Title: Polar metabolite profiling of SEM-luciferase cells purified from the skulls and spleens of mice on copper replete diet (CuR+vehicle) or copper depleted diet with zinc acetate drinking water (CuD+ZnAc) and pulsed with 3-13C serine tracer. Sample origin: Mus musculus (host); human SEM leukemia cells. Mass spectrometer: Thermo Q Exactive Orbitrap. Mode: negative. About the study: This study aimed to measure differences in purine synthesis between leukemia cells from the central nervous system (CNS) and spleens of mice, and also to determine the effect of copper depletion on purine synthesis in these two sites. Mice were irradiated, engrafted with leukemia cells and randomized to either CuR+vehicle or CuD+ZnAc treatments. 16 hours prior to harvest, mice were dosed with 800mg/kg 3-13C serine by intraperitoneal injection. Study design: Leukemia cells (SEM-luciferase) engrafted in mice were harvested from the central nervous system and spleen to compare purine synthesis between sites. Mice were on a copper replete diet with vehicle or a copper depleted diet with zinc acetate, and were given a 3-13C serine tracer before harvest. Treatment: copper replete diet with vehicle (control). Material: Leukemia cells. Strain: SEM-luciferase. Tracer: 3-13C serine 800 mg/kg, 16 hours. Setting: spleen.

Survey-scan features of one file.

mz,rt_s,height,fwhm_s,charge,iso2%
140.051,290,7.5e5,9,-,-
814.922,292,2.9e6,45,-,-
257.872,293,2.1e6,29,-,-
176.018,293,1.1e6,7,-,-
173.007,294,9.4e5,10,-,-
157.124,294,8.8e5,8,-,-
205.160,294,7.9e5,13,-,-
195.004,294,7.6e5,8,-,-
147.015,295,9.4e5,5,-,-
258.095,296,3.3e6,14,-,-
364.991,296,2.3e6,18,-,-
106.041,296,1.4e6,10,-,-
148.044,296,1.3e6,18,-,-
247.978,296,1.2e6,7,-,-
177.002,296,1.2e6,18,-,-
492.933,296,1.0e6,7,-,-
138.968,296,9.0e5,21,-,-
395.179,298,2.4e6,22,-,-
302.015,298,1.0e6,9,-,-
145.015,298,8.6e5,9,-,-
258.004,300,2.2e6,13,-,-
234.034,300,7.3e5,14,-,-
154.058,301,1.8e6,18,-,-
395.173,301,1.8e6,15,-,-
213.982,301,1.1e6,9,-,-
243.991,301,1.1e6,28,-,-
625.951,302,1.1e6,13,-,-
815.924,302,1.0e6,14,-,-
174.984,303,1.0e6,15,-,-
119.035,303,9.9e5,8,-,-
199.991,304,9.0e5,9,-,-
196.041,304,8.8e5,13,-,-
189.979,306,9.1e5,10,-,-
722.165,306,8.6e5,9,-,-
273.006,306,7.5e5,14,-,-
791.018,308,3.1e6,42,-,-
791.003,308,2.6e6,21,-,-
261.990,308,1.5e6,12,-,-
263.972,308,1.4e6,13,-,-
394.760,308,1.3e6,14,-,-
179.996,308,1.2e6,31,-,-
91.717,308,1.1e6,16,-,-
156.996,308,1.1e6,26,-,-
159.030,309,1.8e6,14,-,-
277.990,309,1.5e6,7,-,-
283.987,311,1.5e6,37,-,-
257.956,311,9.7e5,10,-,-
594.979,312,2.6e6,51,-,-
394.916,312,1.5e6,16,-,-
179.056,312,8.2e5,10,-,-
257.870,315,2.2e6,15,-,-
199.991,315,9.2e5,13,-,-
230.009,315,8.2e5,7,-,-
153.993,316,2.8e6,38,-,-
141.020,316,2.2e6,20,-,-
88.107,316,1.0e6,64,-,-
154.981,316,6.1e5,8,-,-
735.176,317,1.1e6,43,-,-
270.043,317,8.5e5,29,-,-
91.717,318,9.3e5,30,-,-
219.015,318,7.4e5,20,-,-
76.748,318,6.3e5,12,-,-
395.184,319,1.6e6,8,-,-
258.097,319,1.5e6,8,-,-
144.030,320,9.6e5,24,-,-
117.019,320,8.6e5,14,-,-
394.752,321,2.2e6,18,-,-
377.055,321,1.2e6,12,-,-
293.176,321,9.2e5,23,-,-
243.985,321,8.4e5,13,-,-
178.988,321,6.8e5,12,-,-
759.974,323,3.0e6,66,-,-
289.038,323,1.2e6,29,-,-
168.046,323,8.2e5,6,-,-
312.173,325,7.9e5,12,-,-
148.034,325,7.1e5,27,-,-
130.023,326,3.0e6,20,-,-
721.160,326,2.1e6,60,1,-
208.986,326,1.2e6,27,-,-
492.933,326,1.2e6,17,-,-
595.994,326,1.1e6,28,-,-
396.935,326,9.3e5,17,-,-
152.992,326,8.3e5,10,-,-
608.975,326,8.1e5,21,-,-
226.997,327,1.9e6,21,-,-
261.975,327,1.6e6,17,-,-
276.017,327,1.6e6,14,-,-
236.969,327,7.5e5,15,-,-
154.981,327,7.4e5,14,-,-
378.972,327,5.5e5,9,-,-
216.015,328,1.8e6,9,-,-
292.965,328,1.2e6,29,-,-
338.958,328,1.2e6,10,-,-
112.012,328,1.1e6,16,-,-
175.014,328,1.1e6,10,-,-
83.014,330,2.7e6,20,-,-
428.933,330,2.6e6,32,-,-
395.179,330,2.4e6,16,-,-
71.014,330,2.3e6,23,-,-
364.053,330,1.7e6,17,-,-
277.991,331,1.8e6,21,-,-
115.004,331,1.3e6,23,-,-
537.009,331,8.7e5,19,-,-
415.009,332,3.1e6,23,1,-
234.034,332,2.8e6,24,-,-
165.041,332,2.3e6,20,-,-
348.030,332,7.2e5,13,-,-
198.986,332,6.8e5,15,-,-
116.983,332,6.0e5,29,-,-
212.076,332,4.9e5,23,-,-
383.048,333,1.9e6,23,-,-
365.037,333,9.3e5,16,-,-
126.020,333,5.7e5,24,-,-
124.988,334,1.0e6,20,-,-
418.943,334,6.7e5,27,-,-
828.897,334,6.4e5,15,-,-
154.015,335,3.1e6,46,-,-
192.023,335,1.4e6,17,-,-
417.951,335,1.2e6,49,-,-
406.994,335,1.0e6,25,-,-
335.017,335,7.0e5,21,-,-
319.004,335,5.5e5,9,-,-
174.013,336,2.5e6,22,-,-
151.981,336,2.3e6,8,-,-
119.035,336,5.5e5,8,-,-
212.018,336,4.5e5,9,-,-
584.978,338,1.3e6,49,-,-
408.048,338,1.2e6,23,-,-
113.991,338,8.5e5,13,-,-
373.023,338,8.4e5,19,-,-
257.873,338,7.2e5,27,-,-
605.004,338,6.8e5,13,-,-
599.021,338,6.4e5,14,-,-
84.332,338,3.9e5,7,-,-
390.038,339,2.8e6,27,-,-
163.025,339,7.5e5,10,-,-
381.971,339,7.0e5,9,-,-
133.014,339,3.6e5,8,-,-
151.981,340,2.3e6,23,-,-
316.040,340,6.7e5,21,-,-
137.036,340,6.0e5,17,-,-
205.974,340,5.7e5,7,-,-
98.993,340,3.6e5,6,-,-
363.997,341,2.2e6,59,-,-
207.051,341,2.1e6,58,-,-
127.004,341,1.9e6,35,-,-
425.005,341,1.6e6,31,-,-
197.977,341,9.3e5,7,-,-
330.047,342,2.7e6,9,-,-
152.985,342,7.1e5,29,-,-
394.909,343,1.1e6,17,-,-
184.023,343,5.3e5,8,-,-
164.018,343,5.2e5,23,-,-
410.961,345,7.4e5,15,-,-
91.717,345,6.5e5,27,-,-
122.025,346,5.6e5,13,-,-
226.009,347,5.0e5,6,-,-
261.975,348,1.2e6,12,-,-
89.025,349,3.3e6,10,-,-
110.025,349,1.2e6,31,-,-
114.056,350,3.1e6,6,-,-
258.000,350,9.6e5,12,-,-
246.985,350,6.0e5,10,-,-
154.994,350,5.3e5,9,-,-
176.984,350,5.3e5,15,-,-
129.031,350,4.9e5,18,-,-
88.217,350,3.8e5,15,-,-
197.977,352,8.4e5,17,-,-
207.983,352,6.0e5,17,-,-
319.004,352,3.9e5,7,-,-
141.017,353,2.5e6,37,-,-
117.075,353,4.9e5,23,-,-
476.957,354,5.4e5,22,-,-
201.026,355,2.1e6,17,-,-
708.148,355,6.4e5,15,-,-
177.979,355,6.3e5,16,-,-
98.994,355,4.3e5,8,-,-
218.990,355,4.1e5,6,-,-
122.086,356,2.8e6,27,-,-
791.003,356,1.2e6,20,-,-
352.981,356,4.5e5,10,-,-
124.994,357,1.5e6,16,-,-
153.992,357,1.2e6,16,-,-
121.030,357,6.9e5,100,-,-
828.897,357,6.5e5,12,-,-
234.985,357,6.1e5,17,-,-
202.987,357,5.9e5,9,-,-
139.023,357,5.7e5,29,-,-
394.924,358,1.8e6,22,-,-
395.016,358,7.3e5,10,-,-
153.993,358,6.1e5,8,-,-
217.021,360,5.8e5,16,-,-
432.922,360,4.1e5,14,-,-
378.972,361,5.6e5,15,-,-
595.993,361,5.1e5,7,-,-
418.943,362,4.4e5,7,-,-
246.024,362,3.6e5,9,-,-
197.481,362,3.1e5,5,-,-
760.968,363,2.3e6,13,1,20
120.070,363,2.0e6,21,-,-
